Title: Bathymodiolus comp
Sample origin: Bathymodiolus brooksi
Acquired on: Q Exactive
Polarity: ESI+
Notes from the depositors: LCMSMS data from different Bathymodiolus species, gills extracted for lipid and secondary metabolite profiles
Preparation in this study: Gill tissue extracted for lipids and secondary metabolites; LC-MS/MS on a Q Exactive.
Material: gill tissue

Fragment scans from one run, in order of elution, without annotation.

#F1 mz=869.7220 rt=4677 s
mz,intensity
869.719,999
615.496,999
226.952,434
90.977,410
323.255,350
158.964,263
216.922,232
569.457,202
616.499,194
198.957,151
547.473,141
80.948,136
311.257,93
493.892,60

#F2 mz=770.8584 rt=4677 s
mz,intensity
482.754,999
226.951,913
496.769,749
468.738,437
90.977,250
158.964,250
572.821,164
216.922,127
481.759,125
516.757,114
498.747,108
454.722,106
483.754,94
510.785,91

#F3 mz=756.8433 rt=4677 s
mz,intensity
90.977,999
688.486,783
226.951,750
158.964,575
216.923,479
184.074,296
80.948,286
218.919,182
689.486,111
198.957,89
482.752,85
62.982,78
576.711,69
591.690,68

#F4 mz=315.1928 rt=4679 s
mz,intensity
254.212,999
254.248,546
269.267,422
270.243,95
163.006,74
62.982,72
255.215,68
270.271,67
70.066,67
102.949,64
255.157,62
144.995,57
84.081,53
215.090,50

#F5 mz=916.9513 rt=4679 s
mz,intensity
395.886,999
226.951,921
409.901,859
90.977,829
381.870,566
158.964,463
216.923,326
512.850,242
351.860,229
454.806,220
319.834,214
337.845,209
80.948,203
427.912,197

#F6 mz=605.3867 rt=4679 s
mz,intensity
605.388,999
216.923,107
90.977,80
80.948,68
158.964,60
226.951,46
206.894,13
82.945,9
128.954,8
62.982,8
198.956,7
57.071,7
264.851,7
405.877,6

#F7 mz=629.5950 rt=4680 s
mz,intensity
268.264,999
240.232,856
90.977,538
226.952,352
158.964,315
301.285,270
329.317,251
301.141,221
216.923,195
80.948,169
218.921,43
82.945,42
269.267,41
241.236,39

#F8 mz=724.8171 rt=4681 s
mz,intensity
468.739,999
482.754,898
454.723,553
90.977,440
576.707,349
504.778,345
226.951,298
158.964,272
484.737,261
590.721,258
549.813,254
562.691,243
556.721,222
519.763,214

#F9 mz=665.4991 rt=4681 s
mz,intensity
148.013,999
558.485,767
540.475,614
130.003,219
90.977,145
226.952,136
198.957,129
559.489,129
541.480,117
548.675,108
158.964,81
216.922,66
562.690,46
80.948,43

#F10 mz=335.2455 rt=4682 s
mz,intensity
274.193,999
238.216,676
303.141,342
62.982,300
219.875,300
90.977,191
308.808,171
80.948,151
201.864,133
250.894,130
253.882,124
236.877,123
226.894,108
254.888,95

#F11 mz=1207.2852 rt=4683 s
mz,intensity
1207.290,999
90.977,129
226.951,121
158.964,98
216.923,50
239.096,21
198.976,17
362.928,13
613.879,11
796.525,11
763.846,10
167.056,10
327.179,9
276.337,9

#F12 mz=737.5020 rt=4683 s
mz,intensity
737.503,999
90.977,163
226.951,123
158.964,92
216.922,72
80.948,46
198.975,45
120.967,20
164.009,20
62.983,19
595.469,17
398.016,15
596.470,15
574.718,15

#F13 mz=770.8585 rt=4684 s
mz,intensity
226.952,999
482.754,986
496.770,673
468.738,388
90.977,278
158.964,248
572.821,150
216.922,144
516.761,134
481.759,121
495.772,114
558.808,101
510.787,93
498.750,93

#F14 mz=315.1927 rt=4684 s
mz,intensity
254.212,999
254.248,495
269.267,363
163.005,87
270.243,77
66.910,71
62.982,69
255.215,66
102.949,65
240.231,59
270.271,56
268.264,52
255.157,49
84.081,45

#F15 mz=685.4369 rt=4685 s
mz,intensity
685.436,999
226.951,304
90.977,271
216.922,256
158.964,181
218.920,174
80.948,118
82.945,49
208.892,45
62.982,22
338.941,14
65.921,13
198.958,12
267.214,11

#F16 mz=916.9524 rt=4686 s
mz,intensity
395.886,999
226.952,825
90.977,642
409.902,589
381.871,430
216.923,359
158.964,358
80.948,225
351.859,205
337.845,200
512.849,183
319.834,163
484.819,153
454.805,152

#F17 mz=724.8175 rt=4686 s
mz,intensity
468.738,999
482.754,934
454.722,553
90.977,485
576.708,367
504.777,332
562.690,273
226.951,247
590.721,216
158.964,201
556.716,195
484.734,191
544.792,182
216.923,164

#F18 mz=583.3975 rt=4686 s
mz,intensity
583.396,999
90.977,164
515.260,152
158.964,109
226.952,102
80.949,58
243.942,24
101.060,23
516.264,17
216.925,16
107.967,15
62.982,15
385.470,13
82.945,13

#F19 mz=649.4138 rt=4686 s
mz,intensity
90.977,999
226.951,650
158.964,641
80.948,416
62.982,233
216.924,228
198.957,108
240.966,87
528.676,79
172.981,67
82.946,66
148.896,58
278.040,48
239.965,46

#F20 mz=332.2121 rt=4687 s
mz,intensity
332.212,999
270.270,338
269.267,92
268.264,37
271.272,33
98.985,29

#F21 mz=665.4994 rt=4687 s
mz,intensity
148.013,999
558.486,812
540.475,588
130.003,197
90.977,134
198.956,126
559.488,122
226.951,119
548.676,106
541.476,81
158.964,77
216.922,57
80.948,57
562.692,41

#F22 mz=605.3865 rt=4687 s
mz,intensity
605.387,999
216.923,103
90.977,76
80.948,56
226.951,51
158.964,39
206.894,20
128.954,7
82.945,7
198.957,6
62.982,6
294.957,5
407.912,5

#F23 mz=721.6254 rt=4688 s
mz,intensity
90.977,999
148.013,904
614.548,727
596.538,680
226.952,615
216.923,582
158.964,538
66.943,358
721.622,332
80.948,263
466.744,243
480.760,239
130.003,195
597.542,108

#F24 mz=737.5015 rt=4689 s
mz,intensity
737.503,999
90.977,162
226.951,102
158.964,68
216.924,57
80.948,54
164.009,37
198.975,30
120.967,19
198.957,17
494.742,15
236.976,13
195.005,12
62.982,12

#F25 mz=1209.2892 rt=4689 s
mz,intensity
1209.290,999
226.951,148
90.977,133
158.964,101
216.924,42
687.483,18
824.544,16
824.092,11
676.960,10
770.642,10
212.751,9
345.867,9

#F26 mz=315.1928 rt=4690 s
mz,intensity
254.212,999
254.248,515
269.267,426
270.243,107
62.983,84
70.066,72
255.214,72
255.157,64
270.270,61
102.949,60
163.006,58
240.233,57
116.964,48
84.081,48

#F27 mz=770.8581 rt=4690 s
mz,intensity
482.754,999
226.952,914
496.770,666
468.738,361
158.964,285
90.977,259
216.923,178
572.822,161
454.723,130
498.750,118
516.761,109
481.756,106
558.803,98
80.949,97

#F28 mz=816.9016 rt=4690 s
mz,intensity
90.977,999
495.890,897
226.952,702
496.770,592
158.964,542
414.818,393
400.803,363
216.923,353
481.875,320
80.949,307
423.832,273
420.790,262
386.785,248
448.819,245

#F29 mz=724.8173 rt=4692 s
mz,intensity
468.738,999
482.755,980
454.723,660
90.977,448
576.708,409
504.780,336
226.951,325
590.722,299
562.692,282
556.719,274
198.957,263
158.965,218
544.784,216
484.731,213

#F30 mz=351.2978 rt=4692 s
mz,intensity
290.245,999
351.298,125
274.979,100
291.248,66
139.015,62
336.275,53
272.983,49
292.262,43
82.027,23
196.974,22
262.038,21
277.240,10
250.893,10

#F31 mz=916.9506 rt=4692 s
mz,intensity
395.886,999
226.951,752
409.902,669
90.977,604
381.871,460
158.964,424
216.923,359
337.845,231
512.851,200
319.834,196
80.949,196
440.793,180
454.810,172
456.788,154

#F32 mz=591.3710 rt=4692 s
mz,intensity
591.372,999
90.977,179
158.964,91
226.952,81
216.923,67
80.948,61
545.365,59
387.009,37
82.945,14
218.920,14
397.904,11
62.982,11
71.086,11
588.147,10

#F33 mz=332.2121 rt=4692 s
mz,intensity
332.212,999
270.270,320
269.267,93
268.263,36
98.985,34
271.273,28

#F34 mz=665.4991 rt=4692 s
mz,intensity
148.013,999
558.486,804
540.475,640
130.003,220
90.977,157
226.952,145
198.957,133
559.488,131
158.964,99
541.480,76
548.675,74
216.922,74
80.948,53
562.691,41

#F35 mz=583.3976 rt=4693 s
mz,intensity
583.397,999
90.977,157
226.952,130
158.964,123
515.264,96
80.948,65
243.943,23
62.982,21
164.921,21
69.071,16
216.923,15
82.946,15
301.140,14
457.227,14

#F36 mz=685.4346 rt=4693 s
mz,intensity
685.435,999
216.923,365
226.952,360
90.977,295
218.919,258
158.964,189
80.948,143
82.945,88
66.882,61
62.982,27
208.892,25
208.912,23
164.008,20
198.956,20

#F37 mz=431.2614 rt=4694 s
mz,intensity
431.262,999
158.964,356
90.977,344
226.951,123
80.948,28
98.985,20
371.240,8
311.295,8
159.967,7

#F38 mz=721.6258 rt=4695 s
mz,intensity
148.013,999
90.977,814
614.550,662
226.951,624
596.536,597
158.964,481
216.923,394
721.622,342
80.948,285
130.003,223
480.755,200
466.741,197
615.551,108
573.712,91

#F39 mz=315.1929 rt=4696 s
mz,intensity
254.212,999
254.248,575
269.267,403
270.243,92
255.155,70
62.983,67
102.949,63
163.006,62
255.214,61
268.264,61
270.270,57
144.995,55
116.964,53
84.081,53

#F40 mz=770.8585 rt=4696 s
mz,intensity
482.754,999
226.952,952
496.769,825
468.739,372
90.977,322
158.964,300
216.923,176
498.750,153
481.758,144
572.819,141
516.760,140
495.772,110
80.948,104
510.785,102

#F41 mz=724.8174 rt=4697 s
mz,intensity
468.738,999
482.754,801
454.722,539
90.977,450
226.951,360
576.708,332
504.779,313
562.693,243
590.724,234
158.964,212
556.720,206
519.766,185
440.707,166
484.739,166

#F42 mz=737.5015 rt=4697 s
mz,intensity
737.497,999
90.977,163
226.952,122
158.964,77
216.922,70
80.948,48
198.974,38
164.008,34
62.982,19
120.967,18
218.920,16
198.957,14
339.158,14
595.471,12

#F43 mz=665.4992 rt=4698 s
mz,intensity
148.013,999
558.486,760
540.475,632
130.003,218
226.951,169
90.977,150
198.957,130
559.490,122
158.964,110
541.481,102
216.923,79
548.677,78
62.982,43
549.678,39

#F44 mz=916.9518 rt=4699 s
mz,intensity
395.887,999
226.951,930
409.902,796
90.977,671
158.964,467
381.871,428
216.923,264
337.845,223
319.835,209
440.792,194
454.806,181
364.741,173
80.948,164
512.852,156

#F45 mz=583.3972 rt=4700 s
mz,intensity
583.396,999
90.977,178
158.964,133
226.952,132
515.264,106
80.948,68
107.967,26
243.943,24
216.922,21
164.922,19
62.982,15
376.319,15
198.957,15
310.855,14

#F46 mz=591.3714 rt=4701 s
mz,intensity
591.373,999
90.977,212
226.951,84
80.948,74
158.964,68
545.363,52
216.923,49
239.094,24
387.013,18
225.042,15
62.982,14
82.945,12
218.918,12
405.870,11

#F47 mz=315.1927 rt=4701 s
mz,intensity
254.212,999
254.248,492
269.267,400
270.243,94
102.949,77
163.006,63
255.157,62
62.982,62
255.214,59
270.270,59
84.081,58
218.191,51
268.263,51
240.233,43

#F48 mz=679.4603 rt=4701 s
mz,intensity
679.460,999
576.708,117
562.691,100
90.977,95
528.688,65
226.952,49
158.964,42
560.707,41
534.661,41
548.676,40
66.945,37
577.706,34
564.674,33
546.697,32

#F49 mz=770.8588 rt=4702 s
mz,intensity
482.754,999
226.952,931
496.770,747
468.738,398
90.977,322
158.964,256
216.923,184
498.750,153
572.822,144
516.758,113
481.757,105
558.807,95
454.723,94
480.759,92

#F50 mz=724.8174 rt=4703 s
mz,intensity
468.739,999
482.754,812
454.723,500
90.977,379
576.707,309
562.691,306
504.780,303
226.952,241
519.764,227
556.714,202
158.964,198
544.791,175
590.726,175
548.677,165

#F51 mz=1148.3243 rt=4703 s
mz,intensity
1148.323,999
226.952,374
90.977,347
158.964,276
216.922,125
80.948,89
82.945,39
218.920,31
816.164,31
167.979,29
954.430,28
247.857,24
102.898,23
406.463,22

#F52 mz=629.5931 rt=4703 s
mz,intensity
268.263,999
240.232,948
90.977,601
226.951,361
301.285,293
158.964,273
329.315,255
80.948,211
301.141,188
216.923,182
82.945,120
62.983,45
269.269,42
198.958,30

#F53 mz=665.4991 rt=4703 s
mz,intensity
148.013,999
558.486,819
540.475,661
130.003,225
90.977,173
226.951,143
198.957,135
548.676,107
559.488,100
158.964,94
541.480,83
216.922,62
80.948,54
562.690,46

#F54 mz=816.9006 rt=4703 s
mz,intensity
90.977,999
495.891,708
226.951,574
158.964,475
496.769,432
414.816,383
216.923,356
400.801,326
423.832,302
481.875,262
437.848,257
420.790,249
386.786,241
374.781,237

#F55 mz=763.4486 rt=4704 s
mz,intensity
198.974,999
226.951,320
763.444,258
90.977,179
218.920,158
158.964,139
216.985,92
120.966,75
164.008,74
80.948,70
216.922,69
299.196,69
487.244,67
435.189,61

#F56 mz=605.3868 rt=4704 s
mz,intensity
605.387,999
216.923,112
90.977,90
80.948,71
226.951,54
158.964,47
206.893,25
62.982,8
196.866,7
128.953,7
82.945,7
347.700,5
565.929,5

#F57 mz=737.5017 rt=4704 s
mz,intensity
737.500,999
90.977,173
226.951,105
158.964,96
216.922,78
80.948,53
198.974,41
164.009,24
62.982,21
198.957,18
560.696,16
120.967,13
496.732,12
339.158,12

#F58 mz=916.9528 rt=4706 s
mz,intensity
395.885,999
90.977,779
226.952,776
409.902,712
158.964,430
381.869,413
66.885,340
216.923,284
80.948,216
512.850,207
319.834,205
470.803,190
440.795,176
351.860,170

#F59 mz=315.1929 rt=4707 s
mz,intensity
254.212,999
254.248,543
269.267,364
270.243,93
62.982,85
163.006,75
255.215,74
255.157,63
102.949,54
270.271,54
197.920,52
255.251,51
144.995,51
84.081,50

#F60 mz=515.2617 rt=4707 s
mz,intensity
515.262,999
90.977,134
398.746,85
66.882,80
158.964,73
80.948,60
412.764,56
226.952,46
59.050,36
447.293,35
107.967,33
164.921,20
62.982,19
185.115,17

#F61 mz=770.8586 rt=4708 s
mz,intensity
482.754,999
226.952,732
496.770,703
468.738,408
158.964,234
90.977,213
572.822,169
216.922,140
498.747,140
481.758,124
516.760,115
558.808,107
483.754,105
454.725,80

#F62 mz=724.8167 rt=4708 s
mz,intensity
482.754,999
468.738,835
454.722,477
90.977,435
576.707,351
226.951,276
562.693,246
590.728,241
504.780,210
158.964,207
519.761,190
556.720,178
544.791,173
502.740,155

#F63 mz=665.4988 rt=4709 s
mz,intensity
148.013,999
558.485,871
540.475,628
130.003,241
90.977,159
226.952,153
198.957,134
559.487,113
541.478,94
158.964,92
548.675,77
216.923,70
80.948,52
562.693,51

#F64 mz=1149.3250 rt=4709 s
mz,intensity
1149.321,999
90.977,429
226.951,416
158.964,297
216.922,167
80.948,96
218.918,25
281.052,23
329.147,23
198.977,21
87.014,21

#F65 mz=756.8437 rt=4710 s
mz,intensity
90.977,999
688.482,839
226.952,662
216.923,445
158.964,440
184.074,377
80.948,338
218.919,117
169.995,108
689.485,105
670.648,75
691.420,70
727.714,69
739.468,67

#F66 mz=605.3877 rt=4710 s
mz,intensity
605.387,999
216.922,117
90.977,79
80.948,65
158.964,51
226.951,50
206.894,23
82.945,9
198.955,8
62.982,8
534.662,8
128.953,7
264.233,6
151.112,5

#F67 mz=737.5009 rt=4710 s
mz,intensity
737.501,999
90.977,142
226.951,132
158.964,117
80.948,73
216.923,63
198.974,37
164.009,21
198.957,21
120.967,21
62.982,19
439.917,16
218.920,15
654.738,15

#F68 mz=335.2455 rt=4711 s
mz,intensity
274.193,999
238.216,675
303.141,384
62.983,278
219.875,257
90.977,194
308.808,156
80.948,154
250.894,150
208.883,112
254.888,106
201.865,105
226.893,99
309.813,90

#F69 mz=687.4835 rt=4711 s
mz,intensity
687.482,999
90.977,237
226.952,194
169.995,163
158.964,146
218.920,128
216.923,109
80.948,103
82.945,50
151.985,29
198.958,18
75.018,14
635.994,14
199.004,13

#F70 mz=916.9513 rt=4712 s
mz,intensity
395.887,999
226.951,849
409.902,824
90.977,763
381.871,414
158.964,367
216.924,360
512.849,314
337.844,279
454.808,245
498.834,237
351.862,208
364.741,165
456.782,145

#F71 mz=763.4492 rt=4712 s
mz,intensity
198.974,999
226.951,305
763.442,255
90.977,182
218.920,154
158.964,148
164.008,99
216.985,85
216.922,83
120.966,75
435.186,73
487.240,72
299.195,58
509.224,51

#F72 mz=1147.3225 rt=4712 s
mz,intensity
90.977,999
1147.323,831
226.951,749
158.964,730
216.923,270
80.948,244
688.482,98
198.975,85
218.920,78
687.479,78
605.027,65
82.945,61
269.819,57
464.726,57

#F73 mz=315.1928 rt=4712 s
mz,intensity
254.212,999
254.248,551
269.267,410
255.215,100
270.243,79
62.982,67
270.270,65
163.006,64
255.157,59
240.232,56
84.081,56
102.948,52
268.264,51
308.808,42

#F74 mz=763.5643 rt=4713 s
mz,intensity
198.974,999
226.952,302
90.977,160
763.565,122
218.919,118
158.964,108
435.188,94
120.966,85
164.008,79
216.923,78
487.244,73
216.985,73
623.501,68
509.229,67

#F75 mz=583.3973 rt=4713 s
mz,intensity
583.398,999
90.977,236
226.952,156
515.264,126
158.964,111
80.949,57
216.923,27
164.921,24
226.933,24
107.967,23
82.945,21
175.954,18
209.244,15

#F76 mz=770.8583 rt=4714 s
mz,intensity
482.754,999
226.952,979
496.770,767
468.739,408
158.964,297
90.977,271
572.822,149
216.922,144
498.751,133
481.759,131
516.760,120
454.724,104
558.808,94
480.757,92

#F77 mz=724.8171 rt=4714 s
mz,intensity
468.738,999
482.754,894
454.722,511
90.977,440
576.708,405
504.780,327
226.951,319
562.691,271
590.724,254
158.964,216
556.721,211
440.707,191
519.765,190
198.956,178

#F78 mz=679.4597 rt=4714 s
mz,intensity
679.460,999
576.708,139
562.692,117
90.977,91
528.687,68
548.675,43
226.952,41
546.670,41
158.964,38
563.690,38
534.658,37
577.708,36
560.713,35
498.674,32

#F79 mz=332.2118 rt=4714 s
mz,intensity
332.212,999
270.270,323
269.267,84
268.264,38
98.985,28
271.272,27
322.903,17

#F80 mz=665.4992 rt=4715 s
mz,intensity
148.013,999
558.486,837
540.475,596
130.003,216
226.951,149
90.977,148
198.957,133
559.489,121
548.677,98
158.964,97
541.478,95
216.922,75
562.692,54
80.948,43

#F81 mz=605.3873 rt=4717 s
mz,intensity
605.388,999
216.922,106
90.977,80
80.948,61
158.964,43
226.951,41
128.954,10
206.894,9
62.982,7
294.953,6
69.071,6
350.819,5
115.850,5
198.956,5

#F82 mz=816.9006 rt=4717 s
mz,intensity
495.889,999
90.977,665
226.951,665
414.814,561
400.800,421
496.769,419
158.964,350
481.872,307
216.923,294
437.846,288
420.791,268
386.786,262
434.805,251
432.827,250

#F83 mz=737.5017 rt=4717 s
mz,intensity
737.501,999
90.977,188
226.952,110
216.922,78
158.964,68
80.949,65
198.975,43
198.958,23
62.983,15
218.920,14
164.009,13
120.966,13
576.709,12
121.903,10

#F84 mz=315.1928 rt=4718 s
mz,intensity
254.212,999
254.248,516
269.267,373
62.982,87
102.948,71
163.005,68
84.081,62
270.243,60
255.215,59
268.264,53
144.995,53
240.232,51
270.271,47
80.948,47

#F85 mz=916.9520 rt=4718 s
mz,intensity
395.886,999
90.977,854
409.903,787
226.951,778
381.871,570
158.964,450
216.923,354
351.860,248
454.807,240
337.844,240
80.948,220
319.834,180
470.803,176
498.833,172

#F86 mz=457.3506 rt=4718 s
mz,intensity
457.350,999
129.052,105
294.957,63
90.977,54
250.895,27
59.050,24
220.884,23
275.939,21
80.949,13
308.973,13
234.900,12
203.881,12
428.997,10
264.910,10

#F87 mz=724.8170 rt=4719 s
mz,intensity
468.738,999
482.754,980
90.977,471
454.722,463
590.724,316
226.952,309
576.710,280
556.718,277
562.688,265
504.777,244
158.964,231
505.746,202
542.704,172
216.923,161

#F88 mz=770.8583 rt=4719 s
mz,intensity
226.952,999
482.754,978
496.770,772
468.738,409
90.977,304
158.964,262
216.923,179
572.822,175
481.759,131
498.751,116
483.755,108
516.761,106
454.719,103
558.805,85

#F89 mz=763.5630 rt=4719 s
mz,intensity
198.974,999
226.951,293
90.977,213
763.564,151
158.964,128
218.920,123
216.922,101
216.984,100
120.967,87
164.008,80
509.226,75
487.245,67
435.188,67
299.195,65

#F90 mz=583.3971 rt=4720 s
mz,intensity
583.397,999
90.977,241
158.964,158
226.952,140
515.263,103
80.948,72
62.982,25
107.967,23
243.942,23
82.946,22
422.744,19
57.071,19
216.922,18
310.853,18

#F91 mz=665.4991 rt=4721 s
mz,intensity
148.013,999
558.485,776
540.475,588
130.003,196
90.977,144
226.952,126
559.488,118
198.956,116
548.678,98
158.964,77
541.477,74
562.693,52
216.923,50
67.008,50
